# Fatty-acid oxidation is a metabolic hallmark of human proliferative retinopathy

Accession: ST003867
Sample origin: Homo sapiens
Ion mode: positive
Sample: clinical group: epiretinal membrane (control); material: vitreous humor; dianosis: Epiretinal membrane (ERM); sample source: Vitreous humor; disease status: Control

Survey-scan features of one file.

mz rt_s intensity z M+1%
171.102 191 5.9e4 - -
217.107 191 5.6e5 - -
114.032 192 4.7e4 - -
216.147 192 1.5e5 - -
170.142 192 6.8e4 - -
199.168 192 6.2e4 - -
181.072 193 3.9e5 - -
194.048 193 1.0e5 - -
214.084 193 9.6e4 - -
258.183 193 5.5e4 - -
259.189 195 6.6e5 1 12
245.077 195 2.9e5 - -
85.076 195 1.4e5 - -
194.102 195 9.4e4 - -
141.102 195 5.8e4 - -
128.071 196 1.1e5 - -
88.039 196 1.3e5 - -
128.131 197 9.9e4 - -
324.092 197 5.9e4 - -
97.040 197 5.4e4 - -
174.137 199 1.8e5 - -
130.050 199 9.1e4 - -
299.269 200 6.8e4 - -
85.076 200 3.9e5 - -
152.065 201 2.1e5 - -
112.018 201 1.7e5 - -
110.071 201 8.1e4 - -
150.068 201 7.1e5 - -
123.080 201 1.0e5 - -
214.095 201 9.1e4 - -
202.107 201 9.1e4 - -
243.207 201 6.0e4 - -
184.097 201 5.1e4 - -
151.071 203 5.2e4 - -
173.045 203 4.7e4 - -
167.056 204 1.2e5 - -
199.169 204 4.6e4 - -
140.996 204 1.3e5 - -
142.991 205 5.1e4 - -
111.522 205 4.8e4 - -
